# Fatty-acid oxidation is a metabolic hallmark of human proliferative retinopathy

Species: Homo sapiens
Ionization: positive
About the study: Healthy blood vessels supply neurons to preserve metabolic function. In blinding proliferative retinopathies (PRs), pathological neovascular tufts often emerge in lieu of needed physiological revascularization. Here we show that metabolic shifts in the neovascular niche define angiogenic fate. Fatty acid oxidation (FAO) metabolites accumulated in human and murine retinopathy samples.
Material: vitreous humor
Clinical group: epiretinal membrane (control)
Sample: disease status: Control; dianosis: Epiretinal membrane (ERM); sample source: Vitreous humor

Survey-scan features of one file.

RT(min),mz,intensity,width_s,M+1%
1.72,171.138,9.7e5,6,10
1.72,462.210,3.6e5,4,30
1.72,421.368,1.3e5,6,-
1.72,407.316,1.2e5,6,-
1.72,365.342,1.2e5,3,-
1.72,435.383,1.0e5,4,-
1.72,409.368,9.5e4,6,-
1.72,469.353,9.4e4,3,-
1.72,451.378,9.2e4,3,-
1.72,437.363,9.1e4,4,-
1.72,327.289,8.4e4,4,-
1.72,307.191,8.4e4,5,-
1.72,174.149,8.1e4,5,-
1.72,353.342,4.4e5,5,20
1.72,321.240,2.3e5,3,-
1.72,389.269,1.1e5,5,-
1.72,618.421,1.1e5,3,-
1.72,351.326,1.1e5,7,-
1.72,740.276,9.6e4,2,-
1.72,460.194,9.5e4,3,-
1.72,305.284,8.8e4,4,-
1.72,411.347,8.6e4,3,-
1.72,446.348,8.0e4,5,-
1.72,439.342,7.5e4,4,-
1.73,190.050,1.3e6,5,11
1.73,251.047,1.3e6,4,13
1.73,223.097,1.2e6,4,13
1.73,556.276,9.6e5,4,29
1.73,467.228,8.6e5,4,26
1.73,299.258,8.6e5,5,20
1.73,287.222,7.6e5,4,21
1.73,304.248,6.8e5,4,14
1.73,668.255,5.1e5,4,38
1.73,121.028,2.6e5,4,-
1.73,381.336,2.4e5,5,-
1.73,309.279,2.3e5,7,-
1.73,91.054,2.0e5,5,-
1.73,323.294,1.8e5,7,-
1.73,379.321,1.8e5,7,-
1.73,369.125,1.5e5,3,-
1.73,439.378,1.4e5,5,-
1.73,554.463,1.3e5,2,-
1.73,604.406,1.2e5,3,-
1.73,125.133,1.1e5,9,-
1.73,337.310,1.1e5,6,-
1.73,236.114,1.0e5,2,-
1.73,349.310,1.0e5,4,-
1.73,453.358,1.0e5,6,-
1.73,411.311,8.7e4,7,-
1.73,425.362,8.7e4,4,-
1.73,335.295,8.3e4,3,-
1.73,293.284,7.7e4,3,-
1.74,489.212,8.6e5,4,29
1.74,281.248,8.5e5,5,23
1.74,311.294,7.3e5,4,18
1.74,313.143,4.2e5,4,-
1.74,475.297,2.6e5,4,-
1.74,297.279,2.6e5,5,-
1.74,259.191,2.3e5,5,-
1.74,511.194,2.2e5,4,-
1.74,512.286,2.2e5,5,-
1.74,546.234,2.0e5,4,-
1.74,295.263,1.8e5,8,-
1.74,441.321,1.6e5,5,-
1.74,317.115,1.6e5,4,-
1.74,325.310,1.6e5,5,-
1.74,265.253,1.5e5,7,-
1.74,337.144,1.5e5,4,-
1.74,540.447,1.3e5,3,-
1.74,418.095,1.2e5,4,-
1.74,273.206,1.2e5,4,-
1.74,267.268,1.1e5,6,-
1.74,393.336,9.9e4,5,-
1.74,179.179,9.7e4,6,-
1.74,226.115,7.7e4,5,-
1.74,393.373,7.5e4,5,-
1.74,383.316,7.3e4,11,-
1.75,116.053,1.2e6,6,-
1.75,327.078,6.8e5,4,-
1.75,301.141,4.8e5,6,17
1.75,343.154,4.7e5,4,25
1.75,283.263,4.3e5,6,-
1.75,353.139,3.4e5,4,-
1.75,221.117,3.3e5,7,-
1.75,294.206,3.1e5,4,-
1.75,289.237,3.0e5,4,-
1.75,339.290,2.9e5,5,-
1.75,285.242,2.8e5,6,-
1.75,596.234,2.0e5,5,-
1.75,397.331,1.9e5,6,-
1.75,505.184,1.8e5,4,-
1.75,528.223,1.8e5,3,-
1.75,211.206,1.5e5,6,-
1.75,253.253,1.5e5,6,-
1.75,365.136,1.2e5,2,-
1.75,297.058,1.2e5,2,-
1.75,407.352,1.1e5,5,-
1.75,194.126,1.1e5,3,-
1.75,409.331,1.1e5,6,-
1.75,367.321,1.1e5,5,-
